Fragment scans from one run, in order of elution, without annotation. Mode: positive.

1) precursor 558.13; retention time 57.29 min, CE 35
539.42 100
540.29 59
521.24 38
522.24 29
520.14 20
499.11 18
519.23 14
541.12 13
443.24 12
429.32 11
514.05 10
516.85 9
537.15 9
464.96 9

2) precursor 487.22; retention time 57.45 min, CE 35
451.25 100
469.15 39
468.45 12
449.19 6
467.18 5
470.10 5
443.30 4
392.97 4
427.51 4
445.14 3

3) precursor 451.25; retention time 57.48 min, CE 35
433.17 100
415.03 13
431.06 11
432.34 11
395.32 10
407.11 9
405.10 7
434.18 7
410.02 5
337.02 4
423.10 4
357.05 3
392.97 3
408.91 3

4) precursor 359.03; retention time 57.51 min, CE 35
341.01 100
340.31 27
318.02 11
331.20 10
312.51 10
270.01 9
339.18 8
327.07 8
323.21 8
359.18 8
271.14 8
330.09 8
342.08 7
265.03 6

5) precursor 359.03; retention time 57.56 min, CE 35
340.94 100
340.21 20
338.97 11
315.04 9
212.97 8
323.17 8
317.64 7
331.21 7
342.02 6
271.01 6
359.10 6
270.13 5
265.14 4
268.91 4

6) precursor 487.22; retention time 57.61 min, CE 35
451.27 100
469.16 47
468.25 10
443.32 7
467.15 6
393.08 6
449.39 5
441.44 3

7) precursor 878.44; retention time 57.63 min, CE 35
860.35 100
861.41 69
842.00 42
859.53 41
763.85 39
850.64 27
857.95 26
765.53 22
779.48 19
834.69 18
840.02 18
818.96 15
761.22 15
746.70 13

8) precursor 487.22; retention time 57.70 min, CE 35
451.25 100
469.13 40
468.42 14
467.09 9
470.06 8
443.18 7
449.28 5
445.48 4
429.44 4
413.20 3
441.19 3
393.19 3

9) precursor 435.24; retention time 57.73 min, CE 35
416.99 100
379.15 21
415.19 17
398.95 13
391.08 12
416.10 9
378.16 8
407.10 8
388.77 8
418.30 7
393.22 7
434.92 7
182.98 6
393.86 6

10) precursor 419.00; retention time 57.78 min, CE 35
401.05 100
400.27 49
383.20 28
382.31 17
375.09 17
381.17 13
399.37 9
374.00 9
372.40 8
403.01 7
390.15 7
376.33 7
377.26 7
336.40 7

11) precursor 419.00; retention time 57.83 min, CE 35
401.15 100
400.34 73
383.31 34
375.15 18
399.20 15
382.55 15
391.15 13
374.17 11
403.08 10
381.74 9
390.03 8
373.15 8
376.06 8
331.15 8

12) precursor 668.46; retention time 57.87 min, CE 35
650.56 100
485.29 60
368.30 46
467.32 40
649.89 31
396.37 24
493.42 14
414.29 13
350.28 9
351.34 8
229.10 8
465.43 7
632.18 6
651.49 5

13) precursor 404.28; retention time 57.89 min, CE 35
229.11 100
247.10 97
368.24 36
386.21 35
186.08 17
385.39 13
387.17 10
388.01 6
388.98 5
363.06 4

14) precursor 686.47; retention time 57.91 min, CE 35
668.44 100
650.21 5

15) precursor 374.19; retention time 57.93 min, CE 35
259.24 100
355.49 92
356.31 63
299.10 50
300.14 43
354.79 29
346.17 21
357.24 18
258.60 16
318.21 15
327.26 15
345.24 15
337.30 14
338.17 13

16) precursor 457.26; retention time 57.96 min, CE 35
411.21 100
439.17 38
438.55 14
421.06 8
413.15 7
429.00 7
437.10 6
401.42 6
440.19 5
400.75 4
412.16 3
343.15 3
383.14 3
415.48 3

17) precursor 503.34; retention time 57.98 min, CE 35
485.26 100
467.39 6
486.31 6
429.34 5
466.69 5
475.25 4
457.27 4
443.02 4
280.98 3

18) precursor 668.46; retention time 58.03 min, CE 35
650.53 100
485.31 55
368.23 43
467.30 37
649.81 28
493.26 19
396.25 15
414.39 13
229.11 9
351.37 8
632.34 8
651.44 8
624.32 6
350.33 6

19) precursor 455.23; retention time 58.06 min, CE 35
437.22 100
267.02 50
309.11 49
211.08 45
436.37 38
408.97 19
438.31 17
419.42 15
381.16 14
427.30 14
411.25 14
285.05 12
435.26 9
426.57 9

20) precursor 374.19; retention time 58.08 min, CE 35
259.08 100
356.22 89
355.31 88
299.16 49
300.23 28
357.20 26
346.43 20
339.05 14
330.11 13
331.25 12
345.34 12
338.22 10
337.28 9
328.24 9

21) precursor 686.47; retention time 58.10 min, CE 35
668.41 100
667.69 17
650.43 16
669.32 11
642.46 6
627.30 5
614.24 4
658.13 3
596.25 3
643.31 3
639.43 3

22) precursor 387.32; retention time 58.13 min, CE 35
369.22 100
351.32 11
115.04 4

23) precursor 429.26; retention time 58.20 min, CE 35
411.17 100
340.95 42
410.21 40
385.16 29
370.30 26
401.21 16
393.29 14
383.17 12
408.99 10
412.15 10
358.56 8
352.36 8
384.14 7
392.11 6

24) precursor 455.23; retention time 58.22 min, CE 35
437.36 100
436.52 44
309.18 28
419.14 18
427.20 17
267.17 17
408.96 16
211.05 13
435.12 10
411.34 9
396.26 9
393.39 9
417.40 8
407.61 7

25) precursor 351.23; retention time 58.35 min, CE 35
333.15 100
315.28 23
305.14 12
323.33 10
309.22 6
281.25 6
295.32 6
223.09 5
237.00 5
251.18 5
274.94 5
291.31 4
277.37 4
227.08 4

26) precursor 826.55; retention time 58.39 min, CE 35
807.76 100
808.49 85
753.39 24
798.11 21
782.48 18
790.39 17
805.58 14
801.66 13
789.50 13
806.55 12
809.35 12
416.50 12
596.22 11
752.34 11

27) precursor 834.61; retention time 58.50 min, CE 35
816.30 100
817.53 58
648.37 50
664.37 49
665.42 39
662.58 33
663.33 28
634.45 27
798.14 23
661.95 17
780.59 15
581.35 13
633.60 12
617.35 11

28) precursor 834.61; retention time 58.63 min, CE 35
816.45 100
664.39 82
663.54 54
648.35 51
662.45 45
634.40 29
633.80 26
665.33 24
647.41 24
798.38 23
759.28 22
817.34 20
754.33 18
815.47 16

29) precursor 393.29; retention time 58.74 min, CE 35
376.25 100

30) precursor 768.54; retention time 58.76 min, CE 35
750.24 100
751.64 48
732.65 44
688.76 24
680.85 23
555.41 22
672.76 20
708.06 20
624.70 20
652.56 18
722.29 17
392.39 16
484.32 15
626.31 15

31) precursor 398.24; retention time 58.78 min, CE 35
379.21 100
380.23 76
383.18 45
370.06 32
351.46 20
381.30 19
377.87 19
315.24 18
382.29 18
369.16 16
245.27 16
243.30 15
171.08 14
356.54 13

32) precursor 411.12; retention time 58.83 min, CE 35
393.23 100
317.03 85
392.30 53
351.24 23
383.39 19
382.61 19
364.31 18
121.03 16
337.30 16
241.25 15
390.94 14
298.11 14
367.29 12
384.24 11

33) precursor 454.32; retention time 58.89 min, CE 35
401.28 100
355.20 46
373.39 14
436.25 11
372.73 10
437.05 7
356.16 3
197.22 3

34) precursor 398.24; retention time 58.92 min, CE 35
380.38 100
383.15 83
382.08 70
272.38 46
341.94 46
379.44 44
340.17 35
227.12 34
337.35 29
351.95 28
180.09 24
353.53 23
381.16 23
315.44 18

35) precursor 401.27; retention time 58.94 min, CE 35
355.27 100
385.21 29
383.27 19
382.58 8
337.53 7
384.38 7
372.66 6
365.38 4
299.45 4
319.34 4
345.16 4
356.38 4
357.22 3
272.22 3

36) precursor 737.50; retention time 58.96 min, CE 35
679.73 100
621.45 55
505.50 48
680.78 42
503.46 27
389.34 25
678.99 25
506.40 25
719.65 24
445.35 23
487.52 23
563.53 22
661.45 21
447.36 20

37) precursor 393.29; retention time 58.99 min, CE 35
376.30 100
375.39 19
365.37 7
349.24 5
374.10 5
318.21 3

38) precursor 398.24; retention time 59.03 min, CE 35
383.39 100
382.27 88
380.31 82
315.40 71
370.41 54
338.02 51
314.37 45
379.35 42
398.36 39
311.76 31
309.34 27
313.58 26
354.23 25
355.25 25

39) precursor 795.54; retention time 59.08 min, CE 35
737.66 100
621.46 56
679.58 56
563.39 46
389.19 40
505.39 35
738.72 33
795.77 30
719.56 26
603.42 20
661.54 19
680.62 19
447.26 17
622.37 15

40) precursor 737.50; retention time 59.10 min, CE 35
447.31 100
622.63 91
679.60 80
719.33 80
389.19 77
621.43 74
619.72 71
446.34 63
331.41 56
723.80 49
604.38 44
662.74 42
505.17 40
313.25 38

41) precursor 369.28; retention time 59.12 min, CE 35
351.24 100
255.20 50
327.99 45
281.36 33
319.16 24
341.26 24
249.27 23
327.25 23
352.28 20
333.49 20
161.38 19
213.28 19
159.24 18
268.84 18

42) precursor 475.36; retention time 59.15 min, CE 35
376.22 100
457.29 9
458.43 3

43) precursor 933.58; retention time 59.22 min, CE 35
683.56 100
861.34 53
595.22 49
699.10 39
684.71 34
480.31 32
655.30 27
728.73 24
419.18 24
567.62 21
375.29 20
611.56 20
491.42 19
507.33 19

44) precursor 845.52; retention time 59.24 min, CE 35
595.45 100
507.46 63
419.30 55
773.48 54
611.55 53
567.41 43
596.32 36
479.20 35
774.45 32
551.43 30
463.26 30
331.20 27
733.65 26
435.23 22

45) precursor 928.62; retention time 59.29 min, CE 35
637.82 100
909.46 74
855.51 60
447.62 54
439.36 40
911.92 33
811.79 28
573.48 19
761.91 16
871.80 16
910.68 16
492.37 14

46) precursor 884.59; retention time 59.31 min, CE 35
865.58 100
866.51 60
277.32 35
867.40 31
698.45 23
709.60 21
699.56 20
721.19 20
830.66 19
869.31 11

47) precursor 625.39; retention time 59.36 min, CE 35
513.32 100
375.27 80
287.00 70
553.45 59
391.35 35
419.23 29
271.23 23
303.29 18
514.31 17
376.24 14
331.34 14
243.17 13
199.29 13
315.22 13

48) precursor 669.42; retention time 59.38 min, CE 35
419.28 100
557.40 81
331.25 62
597.34 56
435.26 46
463.33 36
287.13 35
243.16 29
391.33 28
347.20 26
271.15 26
598.27 22
375.22 21
420.21 19

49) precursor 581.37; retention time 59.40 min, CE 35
469.26 100
331.26 66
243.09 37
287.11 28
509.33 28
347.23 26
199.12 22
215.03 20
375.27 19
470.43 16
271.03 14
170.92 10
315.27 9
303.24 8

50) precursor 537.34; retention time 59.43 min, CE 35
425.31 100
287.23 44
465.26 32
199.03 27
271.26 18
303.15 17
259.22 16
426.39 16
519.91 14
331.22 10
227.11 9
518.37 9
508.11 8
215.22 8

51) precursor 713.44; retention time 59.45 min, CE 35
463.30 100
641.51 73
479.36 62
601.35 55
375.24 45
435.40 33
507.38 32
287.16 28
271.16 25
642.49 20
331.21 17
347.24 17
315.06 16
419.39 16

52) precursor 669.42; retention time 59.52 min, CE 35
419.39 100
557.25 76
597.49 73
435.31 55
331.15 52
315.28 30
463.28 24
391.49 23
271.19 20
558.33 17
347.16 16
287.11 16
243.04 16
464.43 16

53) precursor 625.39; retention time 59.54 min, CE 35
513.44 100
375.20 90
287.10 44
553.34 38
419.32 30
391.36 28
514.36 21
331.14 17
347.22 17
271.03 17
243.06 17
554.49 14
227.10 12
215.19 12

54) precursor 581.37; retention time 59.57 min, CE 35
469.39 100
331.33 52
243.16 50
347.34 28
510.47 23
303.22 23
509.31 22
332.31 19
563.56 18
287.25 16
258.22 12
470.32 12
375.40 11
171.01 10

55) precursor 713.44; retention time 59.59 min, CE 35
463.33 100
479.35 65
375.42 61
641.37 50
601.45 38
642.43 32
419.42 31
391.37 26
271.07 25
243.27 24
287.25 24
435.33 22
257.35 17
359.39 16

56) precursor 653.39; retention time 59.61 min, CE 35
607.44 100
541.17 78
315.37 63
595.45 57
419.30 48
634.67 44
270.98 40
636.87 33
456.45 25
635.68 25
207.11 19
248.09 19
564.50 19
422.63 18

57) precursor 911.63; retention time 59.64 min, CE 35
853.57 100
893.25 93
621.63 70
545.32 70
836.95 69
565.70 65
854.83 61
680.46 57
738.85 47
448.42 42
389.27 37
490.51 33
603.54 31
445.49 29

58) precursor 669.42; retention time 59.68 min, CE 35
557.50 100
419.26 98
597.40 71
347.34 64
435.25 58
331.14 50
243.19 40
271.21 33
287.22 31
375.38 24
558.46 24
391.11 19
463.23 18
303.12 18

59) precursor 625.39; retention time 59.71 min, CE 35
513.28 100
375.23 73
553.40 49
287.16 45
347.27 26
391.38 24
259.13 22
607.34 21
271.16 21
554.40 18
331.30 15
199.06 15
215.16 14
301.22 13

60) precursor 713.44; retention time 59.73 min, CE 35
463.37 100
641.43 53
375.36 52
479.25 35
287.07 34
601.31 33
435.41 28
507.44 26
602.58 18
331.33 18
694.58 14
243.11 14
271.14 12
391.33 11

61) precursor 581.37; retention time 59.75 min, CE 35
469.31 100
331.19 97
509.49 44
243.07 41
563.35 37
287.29 22
315.25 17
303.22 16
215.32 15
271.12 14
470.36 12
411.44 12
347.20 12
199.20 11

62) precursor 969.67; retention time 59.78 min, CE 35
911.73 100
951.33 97
505.47 96
969.83 95
912.85 80
563.37 74
852.58 61
679.60 52
934.19 49
893.68 49
621.64 42
680.55 40
795.53 36
603.69 33

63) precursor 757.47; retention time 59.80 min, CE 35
507.42 100
331.25 68
523.43 58
645.44 53
670.39 51
479.22 46
419.30 45
685.52 43
463.45 34
257.25 30
699.67 29
391.14 28
287.20 24
551.53 22

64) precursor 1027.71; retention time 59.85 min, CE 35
1027.73 100
795.58 56
737.57 41
970.78 40
679.55 39
563.50 32
969.60 31
796.64 31
853.64 30
835.62 29
661.26 25
621.39 23
893.74 23
447.45 21

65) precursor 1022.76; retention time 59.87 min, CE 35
507.59 100
679.31 98
934.57 84
771.51 53
715.61 46
407.05 43
560.76 37
885.93 29
986.45 29
463.90 27
481.52 18
348.86 18
1004.66 15

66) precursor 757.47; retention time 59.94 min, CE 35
287.20 100
331.29 97
646.46 90
507.27 87
391.26 79
479.53 74
685.61 63
645.40 56
523.46 54
419.39 51
739.32 49
551.49 42
435.17 38
403.36 33

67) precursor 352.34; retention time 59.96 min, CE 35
311.33 100
328.89 70
335.17 14
310.52 9
126.98 8
306.42 6
317.30 5
233.20 4
352.09 4
212.92 4
325.13 4

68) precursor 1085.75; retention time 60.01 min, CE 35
1085.94 100
1027.78 54
737.59 38
795.57 36
853.72 34
969.75 28
912.73 24
679.53 22
893.22 22
777.59 21
1028.73 20
835.37 19
621.58 17
911.65 16

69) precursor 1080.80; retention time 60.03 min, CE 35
788.57 100
1064.76 96
649.23 49
742.58 44
994.57 41
885.39 37
884.44 26
1012.73 26
596.57 21
657.39 21
726.43 19
1063.02 16

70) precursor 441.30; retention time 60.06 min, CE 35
315.19 100
222.48 14
423.20 10
399.07 10
301.11 7
384.46 6
309.04 6
245.20 5
316.22 5
208.15 5
273.27 4
269.35 3
354.20 3
275.34 3

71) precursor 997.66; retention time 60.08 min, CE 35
951.77 100
952.85 33
894.95 11
893.64 7
767.44 4
983.40 4
873.71 4
953.95 3
950.59 3
910.37 3

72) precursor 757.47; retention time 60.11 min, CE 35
507.46 100
419.04 59
391.12 41
271.23 39
331.19 31
645.72 27
523.11 26
685.42 26
551.32 25
375.25 24
694.47 18
508.33 17
503.47 17
739.00 16

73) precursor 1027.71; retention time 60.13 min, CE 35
834.73 100
796.76 81
1027.92 72
509.60 52
970.98 50
795.50 49
770.90 49
968.36 39
675.90 31
836.07 29
983.50 28
927.89 27
878.53 27
386.94 26

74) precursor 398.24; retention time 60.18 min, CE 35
383.06 100
379.28 85
384.25 21
380.42 21
382.33 18
315.14 18
323.62 14
370.42 13
341.25 12
305.30 12
381.21 11
314.40 11
355.29 10
354.57 9

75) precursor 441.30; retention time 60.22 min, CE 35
315.35 100
423.26 45
422.20 28
171.06 25
393.34 19
397.19 13
365.23 11
385.01 9
161.34 9
409.47 9
413.98 9
420.79 8
401.07 8
398.18 8

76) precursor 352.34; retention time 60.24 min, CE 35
311.36 100
329.06 61
310.71 39
335.31 31
324.32 26
328.33 24
334.32 18
266.24 13
282.21 9
287.93 8
138.36 6
329.69 6
307.20 5
306.28 5

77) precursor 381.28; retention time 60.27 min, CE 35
363.14 100
353.13 36
364.32 22
337.19 21
354.03 20
143.21 16
335.21 15
260.01 14
359.95 12
317.98 12
341.93 11
237.35 11
220.99 10
243.11 10

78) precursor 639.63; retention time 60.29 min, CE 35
621.18 100
622.31 28
386.57 14
619.41 13
409.35 12
529.28 12
583.28 11
541.58 10
618.65 9
387.41 9
543.35 9
256.05 8
609.84 8
297.88 7

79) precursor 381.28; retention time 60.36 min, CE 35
363.26 100
364.15 29
353.39 27
335.02 23
325.27 18
307.27 18
212.88 14
289.07 12
281.30 10
352.35 10
313.18 10
273.00 10
252.84 9
365.12 9

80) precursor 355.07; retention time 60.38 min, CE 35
266.94 100
337.25 16
285.00 12
336.24 7
327.35 5
267.55 3

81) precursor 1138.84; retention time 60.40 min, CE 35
1102.28 100
1119.83 94
1066.90 91
1120.59 80
1093.70 68
1036.90 67
957.80 64
1121.48 52
1138.89 47
788.29 46
674.45 41
981.89 38
1077.26 32
1078.32 30

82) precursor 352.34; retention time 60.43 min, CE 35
310.81 100
334.08 97
335.34 53
329.19 34
332.10 30
240.18 27
239.14 22
238.46 21
308.70 20
307.47 19
305.40 15
324.33 15
295.26 14
226.01 13

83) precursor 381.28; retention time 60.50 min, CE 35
363.20 100
362.07 22
360.93 19
336.41 16
339.44 14
353.16 11
335.37 11
340.96 10
241.13 10
364.48 9
337.30 9
281.91 8
283.28 8
351.29 7

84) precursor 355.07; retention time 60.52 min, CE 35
267.04 100
285.07 15
336.47 10
337.28 9
339.07 8
291.23 6
327.09 6
309.11 5
319.28 4
183.31 3
284.15 3

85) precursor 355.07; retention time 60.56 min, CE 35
266.97 100
337.18 19
284.89 16
327.10 6
314.19 6
336.04 4
310.58 4
291.15 3

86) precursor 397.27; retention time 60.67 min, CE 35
379.20 100
378.47 29
353.23 28
377.28 13
369.03 13
380.12 13
361.28 10
352.55 10
351.17 9
356.28 8
317.12 7
367.22 7
367.97 6
355.19 6

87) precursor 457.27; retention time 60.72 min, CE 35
439.33 100
438.71 24
411.24 23
412.35 21
440.33 21
428.44 18
437.15 17
429.15 16
414.31 16
343.12 15
430.22 14
450.42 14
397.47 13
413.63 13

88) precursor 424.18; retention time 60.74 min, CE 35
406.20 100
383.04 93
365.23 91
405.34 79
295.29 57
407.00 54
364.43 45
380.15 43
381.33 39
369.20 33
387.58 30
388.33 22
351.43 21
348.91 20

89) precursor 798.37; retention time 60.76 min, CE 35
669.44 100
780.38 51
770.68 40
770.03 40
781.41 28
779.48 18
727.53 13
708.44 12
343.23 11
698.38 10
571.38 9
740.50 9
762.16 9
692.82 8

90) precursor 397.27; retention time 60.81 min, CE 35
379.21 100
353.35 15
377.14 12
355.01 11
378.33 11
368.93 10
322.72 10
381.38 8
356.00 8
337.19 6
267.30 6
379.84 6
376.43 5
380.50 5

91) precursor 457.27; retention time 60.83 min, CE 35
439.14 100
437.11 45
416.00 40
428.91 37
440.11 24
412.03 23
413.23 20
367.23 16
414.06 16
397.17 14
343.10 13
328.03 12
307.13 12
429.94 12

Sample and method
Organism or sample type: Homo sapiens
Instrument: Thermo LTQ XL
Fraction: gel slice 8
Method: gel loaded with 175ug_Peptide
Material: sweat
Treatment: exercise on treadmill
This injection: chromatography: Reversed phase; Easy-Spray PepMap 50µm x 150µm, 100Å, 2µm
Project: The in-gel proteomic characterization of exercise-induced sweat - (part III)
Repository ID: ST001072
